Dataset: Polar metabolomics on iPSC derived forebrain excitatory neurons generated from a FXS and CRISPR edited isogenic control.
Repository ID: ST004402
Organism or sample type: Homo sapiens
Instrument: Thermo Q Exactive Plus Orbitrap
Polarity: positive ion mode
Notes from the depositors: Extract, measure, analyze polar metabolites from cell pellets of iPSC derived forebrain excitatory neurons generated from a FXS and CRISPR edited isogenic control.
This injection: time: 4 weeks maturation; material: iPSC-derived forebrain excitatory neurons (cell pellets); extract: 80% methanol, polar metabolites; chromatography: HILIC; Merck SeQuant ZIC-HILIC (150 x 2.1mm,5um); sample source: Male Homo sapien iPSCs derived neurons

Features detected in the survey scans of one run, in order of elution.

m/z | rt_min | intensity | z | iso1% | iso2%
211.029 | 8.62 | 3.9e4 | - | - | -
127.039 | 8.62 | 3.9e4 | - | - | -
115.964 | 8.62 | 3.3e4 | - | - | -
83.086 | 8.62 | 3.0e4 | - | - | -
128.954 | 8.65 | 2.3e5 | - | - | -
206.025 | 8.65 | 7.3e4 | - | - | -
164.029 | 8.65 | 6.7e4 | - | - | -
184.181 | 8.65 | 5.9e4 | - | - | -
155.118 | 8.65 | 5.9e4 | - | - | -
134.071 | 8.65 | 5.7e4 | - | - | -
141.051 | 8.67 | 1.0e5 | - | - | -
124.042 | 8.67 | 8.0e4 | - | - | -
428.275 | 8.67 | 4.6e4 | - | - | -
200.041 | 8.67 | 4.4e4 | - | - | -
283.122 | 8.67 | 3.6e4 | - | - | -
172.169 | 8.67 | 3.6e4 | - | - | -
215.158 | 8.67 | 3.3e4 | - | - | -
202.071 | 8.69 | 6.7e4 | - | - | -
137.071 | 8.69 | 5.6e4 | - | - | -
138.055 | 8.69 | 4.9e4 | - | - | -
104.104 | 8.69 | 4.7e4 | - | - | -
192.138 | 8.69 | 4.3e4 | - | - | -
195.113 | 8.69 | 3.7e4 | - | - | -
128.107 | 8.69 | 3.4e4 | - | - | -
144.138 | 8.69 | 3.2e4 | - | - | -
150.014 | 8.72 | 3.3e5 | - | - | -
112.051 | 8.72 | 1.4e5 | - | - | -
361.183 | 8.72 | 1.3e5 | - | - | -
352.055 | 8.72 | 1.2e5 | - | - | -
252.049 | 8.72 | 1.1e5 | - | - | -
405.199 | 8.72 | 7.3e4 | - | - | -
374.036 | 8.72 | 6.2e4 | - | - | -
446.168 | 8.72 | 4.0e4 | - | - | -
388.341 | 8.72 | 4.0e4 | - | - | -
118.061 | 8.74 | 4.0e5 | - | - | -
220.040 | 8.74 | 1.3e5 | - | - | -
291.050 | 8.74 | 8.5e4 | - | - | -
313.032 | 8.74 | 5.9e4 | - | - | -
142.948 | 8.74 | 5.3e4 | - | - | -
139.050 | 8.74 | 4.9e4 | - | - | -
165.139 | 8.74 | 4.9e4 | - | - | -
156.087 | 8.74 | 4.7e4 | - | - | -
330.073 | 8.77 | 5.0e5 | 1 | 16 | -
192.024 | 8.77 | 3.0e5 | - | - | -
156.069 | 8.77 | 1.6e5 | - | - | -
180.032 | 8.77 | 1.5e5 | - | - | -
275.072 | 8.77 | 9.9e4 | - | - | -
146.165 | 8.77 | 9.0e4 | - | - | -
226.082 | 8.77 | 8.0e4 | - | - | -
141.066 | 8.77 | 8.0e4 | - | - | -
180.062 | 8.77 | 6.9e4 | - | - | -
169.134 | 8.77 | 6.9e4 | - | - | -
253.023 | 8.77 | 5.6e4 | - | - | -
233.124 | 8.77 | 5.3e4 | - | - | -
193.095 | 8.77 | 5.1e4 | - | - | -
100.040 | 8.77 | 5.1e4 | - | - | -
461.139 | 8.77 | 4.9e4 | - | - | -
269.211 | 8.77 | 4.3e4 | - | - | -
168.102 | 8.77 | 4.2e4 | - | - | -
111.092 | 8.79 | 3.9e5 | - | - | -
93.045 | 8.79 | 3.2e5 | - | - | -
128.071 | 8.79 | 3.1e5 | - | - | -
315.158 | 8.79 | 8.8e4 | - | - | -
118.082 | 8.79 | 8.6e4 | - | - | -
333.060 | 8.79 | 7.8e4 | - | - | -
383.038 | 8.79 | 5.9e4 | - | - | -
170.092 | 8.79 | 5.6e4 | - | - | -
82.066 | 8.79 | 4.8e4 | - | - | -
105.068 | 8.79 | 4.6e4 | - | - | -
72.045 | 8.79 | 4.3e4 | - | - | -
157.074 | 8.81 | 3.7e5 | - | - | -
317.083 | 8.81 | 1.4e5 | - | - | -
214.082 | 8.81 | 1.3e5 | - | - | -
251.054 | 8.81 | 1.2e5 | - | - | -
170.042 | 8.81 | 1.1e5 | - | - | -
367.059 | 8.81 | 1.0e5 | - | - | -
212.104 | 8.81 | 9.2e4 | - | - | -
82.053 | 8.81 | 6.4e4 | - | - | -
127.123 | 8.81 | 5.8e4 | - | - | -
124.076 | 8.81 | 5.6e4 | - | - | -
114.128 | 8.81 | 4.9e4 | - | - | -
279.093 | 8.81 | 4.8e4 | - | - | -
227.102 | 8.81 | 4.6e4 | - | - | -
154.053 | 8.81 | 3.6e4 | - | - | -
250.093 | 8.84 | 3.8e5 | 1 | 18 | -
245.074 | 8.84 | 2.7e5 | - | - | -
328.111 | 8.84 | 2.1e5 | - | - | -
345.078 | 8.84 | 1.6e5 | - | - | -
389.051 | 8.84 | 1.5e5 | - | - | -
131.034 | 8.84 | 1.4e5 | - | - | -
260.027 | 8.84 | 1.4e5 | - | - | -
395.054 | 8.84 | 1.1e5 | - | - | -
212.085 | 8.84 | 1.1e5 | - | - | -
232.040 | 8.84 | 8.1e4 | - | - | -
261.121 | 8.84 | 7.9e4 | - | - | -
139.988 | 8.84 | 7.9e4 | - | - | -
227.034 | 8.84 | 7.3e4 | - | - | -
180.102 | 8.84 | 6.8e4 | - | - | -
244.165 | 8.84 | 6.6e4 | - | - | -
215.094 | 8.84 | 6.4e4 | - | - | -
101.035 | 8.84 | 6.4e4 | - | - | -
172.097 | 8.84 | 4.8e4 | - | - | -
306.129 | 8.86 | 4.0e5 | 1 | 15 | -
149.057 | 8.86 | 1.7e5 | - | - | -
329.149 | 8.86 | 1.6e5 | - | - | -
411.033 | 8.86 | 1.5e5 | - | - | -
198.053 | 8.86 | 1.3e5 | - | - | -
130.045 | 8.86 | 1.1e5 | - | - | -
373.072 | 8.86 | 1.1e5 | - | - | -
85.029 | 8.86 | 1.1e5 | - | - | -
212.106 | 8.86 | 1.1e5 | - | - | -
417.049 | 8.86 | 1.1e5 | - | - | -
266.123 | 8.86 | 1.0e5 | - | - | -
111.069 | 8.86 | 9.9e4 | - | - | -
245.113 | 8.86 | 9.3e4 | - | - | -
156.096 | 8.86 | 5.7e4 | - | - | -
132.089 | 8.86 | 5.0e4 | - | - | -
170.117 | 8.86 | 4.3e4 | - | - | -
361.055 | 8.89 | 1.7e5 | - | - | -
421.110 | 8.89 | 1.5e5 | - | - | -
272.171 | 8.89 | 9.7e4 | - | - | -
246.156 | 8.89 | 6.6e4 | - | - | -
141.102 | 8.89 | 5.9e4 | - | - | -
114.111 | 8.89 | 5.6e4 | - | - | -
98.984 | 8.91 | 4.4e5 | - | - | -
403.085 | 8.91 | 4.0e5 | - | - | -
284.032 | 8.91 | 2.6e5 | - | - | -
148.056 | 8.91 | 1.8e5 | - | - | -
146.982 | 8.93 | 2.1e5 | - | - | -
99.092 | 8.93 | 1.5e5 | - | - | -
163.112 | 8.93 | 1.2e5 | - | - | -
84.046 | 8.93 | 1.0e5 | - | - | -
184.092 | 8.96 | 2.9e5 | - | - | -
298.097 | 8.96 | 2.3e5 | - | - | -
102.092 | 8.96 | 1.3e5 | - | - | -
119.065 | 8.96 | 1.3e5 | - | - | -
119.085 | 8.96 | 1.2e5 | - | - | -
263.050 | 8.98 | 2.0e5 | - | - | -
385.106 | 8.98 | 2.0e5 | - | - | -
582.210 | 8.98 | 1.8e5 | - | - | -
393.094 | 8.98 | 1.5e5 | - | - | -
176.103 | 8.98 | 1.3e5 | - | - | -
190.051 | 8.98 | 1.3e5 | - | - | -
80.973 | 8.98 | 1.2e5 | - | - | -
207.058 | 9.00 | 4.2e5 | - | - | -
469.657 | 9.00 | 2.1e5 | - | - | -
579.167 | 9.00 | 1.2e5 | - | - | -
159.077 | 9.00 | 1.2e5 | - | - | -
198.080 | 9.00 | 1.1e5 | - | - | -
396.097 | 9.00 | 9.0e4 | - | - | -
378.124 | 9.03 | 4.1e5 | 2 | 41 | -
179.154 | 9.03 | 2.4e5 | - | - | -
140.011 | 9.03 | 2.2e5 | - | - | -
477.646 | 9.03 | 2.0e5 | - | - | -
569.178 | 9.03 | 1.3e5 | - | - | -
487.631 | 9.03 | 1.2e5 | - | - | -
74.024 | 9.03 | 8.3e4 | - | - | -
386.113 | 9.05 | 3.7e5 | - | - | -
480.652 | 9.05 | 3.4e5 | - | - | -
166.026 | 9.05 | 3.3e5 | - | - | -
87.100 | 9.05 | 2.8e5 | - | - | -
263.054 | 9.05 | 2.1e5 | - | - | -
182.085 | 9.05 | 1.7e5 | - | - | -
116.034 | 9.05 | 1.5e5 | - | - | -
397.156 | 9.05 | 1.2e5 | - | - | -
91.784 | 9.05 | 1.1e5 | - | - | -
400.244 | 9.05 | 8.6e4 | - | - | -
301.152 | 9.07 | 1.5e5 | - | - | -
449.088 | 9.10 | 2.0e5 | - | - | -
297.588 | 9.10 | 1.4e5 | - | - | -
400.111 | 9.10 | 1.0e5 | - | - | -
361.074 | 9.10 | 1.0e5 | - | - | -
428.108 | 9.12 | 2.5e5 | - | - | -
397.103 | 9.12 | 1.5e5 | - | - | -
355.058 | 9.12 | 8.6e4 | - | - | -
183.994 | 9.15 | 3.7e5 | - | - | -
286.591 | 9.15 | 2.3e5 | - | - | -
221.186 | 9.15 | 1.4e5 | - | - | -
365.207 | 9.15 | 8.0e4 | - | - | -
417.142 | 9.17 | 3.0e5 | - | - | -
294.579 | 9.17 | 2.0e5 | - | - | -
284.032 | 9.17 | 1.2e5 | - | - | -
198.088 | 9.17 | 1.1e5 | - | - | -
120.091 | 9.17 | 6.5e4 | - | - | -
171.153 | 9.17 | 5.9e4 | - | - | -
265.080 | 9.19 | 1.1e5 | - | - | -
305.570 | 9.19 | 9.2e4 | - | - | -
473.138 | 9.19 | 7.8e4 | - | - | -
428.036 | 9.22 | 1.4e5 | - | - | -
71.073 | 9.22 | 1.2e5 | - | - | -
209.033 | 9.22 | 7.4e4 | - | - | -
124.076 | 9.22 | 5.6e4 | - | - | -
264.047 | 9.24 | 1.5e5 | - | - | -
286.021 | 9.24 | 8.7e4 | - | - | -
105.104 | 9.24 | 7.0e4 | - | - | -
133.105 | 9.24 | 5.7e4 | - | - | -
151.087 | 9.24 | 4.8e4 | - | - | -
296.097 | 9.27 | 3.9e5 | 1 | 18 | -
417.091 | 9.27 | 3.0e5 | - | - | -
278.087 | 9.27 | 2.2e5 | - | - | -
124.041 | 9.27 | 1.2e5 | - | - | -
439.073 | 9.27 | 9.5e4 | - | - | -
628.126 | 9.27 | 8.5e4 | - | - | -
264.054 | 9.27 | 8.2e4 | - | - | -
82.014 | 9.27 | 7.6e4 | - | - | -
600.157 | 9.27 | 6.5e4 | - | - | -
205.082 | 9.27 | 5.9e4 | - | - | -
107.061 | 9.27 | 5.8e4 | - | - | -
260.077 | 9.27 | 5.8e4 | - | - | -
511.096 | 9.27 | 4.7e4 | - | - | -
180.044 | 9.27 | 4.5e4 | - | - | -
245.113 | 9.29 | 2.1e5 | - | - | -
112.051 | 9.29 | 1.6e5 | - | - | -
90.055 | 9.29 | 1.4e5 | - | - | -
91.030 | 9.29 | 1.2e5 | - | - | -
325.154 | 9.29 | 7.9e4 | - | - | -
215.094 | 9.29 | 6.1e4 | - | - | -
297.132 | 9.29 | 4.8e4 | - | - | -
146.118 | 9.29 | 4.5e4 | - | - | -
417.078 | 9.29 | 4.3e4 | - | - | -
428.178 | 9.29 | 4.0e4 | - | - | -
423.078 | 9.31 | 3.2e5 | - | - | -
445.060 | 9.31 | 2.1e5 | - | - | -
183.995 | 9.31 | 1.1e5 | - | - | -
213.040 | 9.31 | 1.1e5 | - | - | -
315.143 | 9.31 | 8.0e4 | - | - | -
194.033 | 9.31 | 8.0e4 | - | - | -
275.039 | 9.31 | 7.6e4 | - | - | -
423.131 | 9.31 | 7.5e4 | - | - | -
630.070 | 9.31 | 7.3e4 | - | - | -
399.080 | 9.31 | 5.6e4 | - | - | -
216.014 | 9.34 | 4.5e5 | - | - | -
608.089 | 9.34 | 2.7e5 | 1 | 17 | -
204.087 | 9.34 | 2.7e5 | - | - | -
234.025 | 9.34 | 2.6e5 | - | - | -
237.996 | 9.34 | 1.8e5 | - | - | -
138.055 | 9.34 | 1.7e5 | - | - | -
156.991 | 9.34 | 1.7e5 | - | - | -
290.020 | 9.34 | 9.8e4 | - | - | -
114.070 | 9.34 | 5.9e4 | - | - | -
291.016 | 9.34 | 5.8e4 | - | - | -
221.074 | 9.34 | 3.6e4 | - | - | -
115.063 | 9.36 | 1.2e5 | - | - | -
245.074 | 9.36 | 9.5e4 | - | - | -
212.084 | 9.36 | 8.4e4 | - | - | -
405.009 | 9.36 | 6.6e4 | - | - | -
138.103 | 9.36 | 4.8e4 | - | - | -
324.059 | 9.36 | 4.8e4 | - | - | -
157.028 | 9.36 | 3.6e4 | - | - | -
227.125 | 9.39 | 3.3e5 | - | - | -
136.048 | 9.39 | 2.1e5 | - | - | -
262.013 | 9.39 | 6.0e4 | - | - | -
166.064 | 9.39 | 5.0e4 | - | - | -
154.086 | 9.39 | 5.0e4 | - | - | -
142.134 | 9.39 | 5.0e4 | - | - | -
139.050 | 9.39 | 4.8e4 | - | - | -
168.066 | 9.39 | 4.7e4 | - | - | -
418.146 | 9.39 | 3.9e4 | - | - | -
128.082 | 9.39 | 3.9e4 | - | - | -
132.080 | 9.39 | 3.6e4 | - | - | -
548.171 | 9.39 | 2.9e4 | - | - | -
79.042 | 9.41 | 8.4e4 | - | - | -
118.091 | 9.41 | 5.9e4 | - | - | -
186.112 | 9.41 | 3.6e4 | - | - | -
283.122 | 9.41 | 3.6e4 | - | - | -
166.046 | 9.41 | 3.5e4 | - | - | -
168.964 | 9.41 | 2.7e4 | - | - | -
139.018 | 9.44 | 4.9e5 | - | - | -
228.037 | 9.44 | 1.4e5 | - | - | -
203.223 | 9.44 | 1.1e5 | - | - | -
118.082 | 9.44 | 8.1e4 | - | - | -
146.165 | 9.44 | 7.1e4 | - | - | -
129.139 | 9.44 | 5.0e4 | - | - | -
164.930 | 9.44 | 4.6e4 | - | - | -
134.071 | 9.44 | 4.1e4 | - | - | -
105.074 | 9.44 | 3.6e4 | - | - | -
143.118 | 9.44 | 2.4e4 | - | - | -
97.992 | 9.46 | 3.1e5 | - | - | -
128.954 | 9.46 | 2.1e5 | - | - | -
89.108 | 9.46 | 5.2e4 | - | - | -
137.984 | 9.46 | 4.5e4 | - | - | -
156.138 | 9.46 | 4.1e4 | - | - | -
134.081 | 9.46 | 3.7e4 | - | - | -
165.068 | 9.46 | 3.6e4 | - | - | -
445.165 | 9.48 | 3.8e5 | 1 | 13 | -
178.059 | 9.48 | 2.3e5 | - | - | -
576.193 | 9.48 | 7.3e4 | - | - | -
158.986 | 9.48 | 7.2e4 | - | - | -
461.139 | 9.48 | 5.5e4 | - | - | -
339.264 | 9.48 | 5.3e4 | - | - | -
144.928 | 9.48 | 3.4e4 | - | - | -
114.103 | 9.48 | 3.4e4 | - | - | -
120.056 | 9.48 | 3.3e4 | - | - | -
656.252 | 9.48 | 3.2e4 | - | - | -
75.100 | 9.51 | 3.1e5 | - | - | -
141.051 | 9.51 | 1.1e5 | - | - | -
239.014 | 9.51 | 1.1e5 | - | - | -
365.105 | 9.51 | 1.1e5 | - | - | -
284.197 | 9.51 | 7.0e4 | - | - | -
204.134 | 9.51 | 5.4e4 | - | - | -
345.090 | 9.51 | 4.9e4 | - | - | -
405.199 | 9.51 | 3.5e4 | - | - | -
369.056 | 9.53 | 7.9e4 | - | - | -
207.972 | 9.53 | 6.9e4 | - | - | -
241.985 | 9.53 | 6.8e4 | - | - | -
312.178 | 9.53 | 6.7e4 | - | - | -
203.107 | 9.53 | 3.0e4 | - | - | -
103.087 | 9.53 | 2.9e4 | - | - | -
185.990 | 9.56 | 2.4e5 | - | - | -
231.097 | 9.56 | 1.7e5 | - | - | -
347.074 | 9.56 | 1.5e5 | - | - | -
120.102 | 9.56 | 1.4e5 | - | - | -
221.000 | 9.56 | 9.3e4 | - | - | -
118.082 | 9.56 | 7.9e4 | - | - | -
205.022 | 9.56 | 7.1e4 | - | - | -
222.112 | 9.56 | 6.3e4 | - | - | -
262.151 | 9.56 | 5.9e4 | - | - | -
364.994 | 9.56 | 5.7e4 | - | - | -
348.991 | 9.56 | 5.6e4 | - | - | -
254.175 | 9.56 | 4.1e4 | - | - | -
115.050 | 9.56 | 3.7e4 | - | - | -
155.154 | 9.56 | 3.7e4 | - | - | -
171.088 | 9.56 | 3.7e4 | - | - | -
216.067 | 9.56 | 3.3e4 | - | - | -
235.092 | 9.56 | 2.3e4 | - | - | -
83.061 | 9.58 | 4.1e5 | 1 | 7 | -
327.009 | 9.58 | 2.3e5 | - | - | -
157.074 | 9.58 | 1.7e5 | - | - | -
93.045 | 9.58 | 1.6e5 | - | - | -
232.140 | 9.58 | 1.3e5 | - | - | -
118.091 | 9.58 | 7.0e4 | - | - | -
220.004 | 9.58 | 7.0e4 | - | - | -
82.053 | 9.58 | 4.8e4 | - | - | -
466.020 | 9.58 | 4.8e4 | - | - | -
105.070 | 9.58 | 2.9e4 | - | - | -
172.146 | 9.58 | 2.8e4 | - | - | -
147.065 | 9.58 | 2.7e4 | - | - | -
119.093 | 9.58 | 2.7e4 | - | - | -
104.073 | 9.58 | 2.7e4 | - | - | -
85.051 | 9.58 | 2.2e4 | - | - | -
277.139 | 9.60 | 1.3e5 | - | - | -
325.092 | 9.60 | 1.2e5 | - | - | -
343.012 | 9.60 | 9.8e4 | - | - | -
353.114 | 9.60 | 8.2e4 | - | - | -
138.066 | 9.60 | 6.0e4 | - | - | -
468.029 | 9.60 | 4.4e4 | - | - | -
156.981 | 9.60 | 3.6e4 | - | - | -
182.024 | 9.60 | 3.6e4 | - | - | -
104.037 | 9.60 | 3.5e4 | - | - | -
183.992 | 9.60 | 3.1e4 | - | - | -
289.162 | 9.60 | 2.9e4 | - | - | -
292.114 | 9.60 | 2.8e4 | - | - | -
150.091 | 9.60 | 2.2e4 | - | - | -
123.055 | 9.63 | 4.4e5 | - | - | -
131.118 | 9.63 | 4.3e5 | - | - | -
305.027 | 9.63 | 4.1e5 | - | - | -
120.966 | 9.63 | 1.2e5 | - | - | -
565.084 | 9.63 | 9.3e4 | - | - | -
104.103 | 9.63 | 8.7e4 | - | - | -
212.103 | 9.63 | 7.1e4 | - | - | -
205.035 | 9.63 | 6.9e4 | - | - | -
544.010 | 9.63 | 4.4e4 | - | - | -
402.991 | 9.63 | 4.2e4 | - | - | -
258.110 | 9.63 | 3.2e4 | - | - | -
185.128 | 9.63 | 2.6e4 | - | - | -
214.082 | 9.65 | 3.4e5 | 1 | 12 | -
424.064 | 9.65 | 2.2e5 | - | - | -
446.046 | 9.65 | 1.2e5 | - | - | -
159.076 | 9.65 | 3.6e4 | - | - | -
444.960 | 9.65 | 3.4e4 | - | - | -
89.060 | 9.65 | 3.1e4 | - | - | -
167.090 | 9.65 | 3.0e4 | - | - | -
111.092 | 9.68 | 4.4e5 | - | - | -
422.978 | 9.68 | 8.2e4 | - | - | -
299.970 | 9.68 | 8.2e4 | - | - | -
589.029 | 9.68 | 8.1e4 | - | - | -
206.066 | 9.68 | 6.2e4 | - | - | -
199.108 | 9.68 | 4.4e4 | - | - | -
401.918 | 9.68 | 3.6e4 | - | - | -
201.160 | 9.68 | 3.5e4 | - | - | -
123.092 | 9.68 | 3.4e4 | - | - | -
135.077 | 9.68 | 3.3e4 | - | - | -
127.123 | 9.68 | 2.7e4 | - | - | -
144.982 | 9.70 | 3.0e5 | - | - | -
296.097 | 9.70 | 1.8e5 | - | - | -
457.926 | 9.70 | 4.5e4 | - | - | -
221.076 | 9.70 | 3.1e4 | - | - | -
178.035 | 9.70 | 3.1e4 | - | - | -
220.082 | 9.70 | 2.7e4 | - | - | -
239.069 | 9.70 | 2.4e4 | - | - | -
545.987 | 9.73 | 1.3e5 | - | - | -
118.091 | 9.73 | 7.4e4 | - | - | -
174.076 | 9.73 | 6.3e4 | - | - | -
567.969 | 9.73 | 5.5e4 | - | - | -
375.927 | 9.73 | 4.5e4 | - | - | -
473.904 | 9.73 | 4.2e4 | - | - | -
227.102 | 9.73 | 3.9e4 | - | - | -
177.958 | 9.73 | 3.7e4 | - | - | -
171.076 | 9.73 | 3.2e4 | - | - | -
182.081 | 9.73 | 3.0e4 | - | - | -
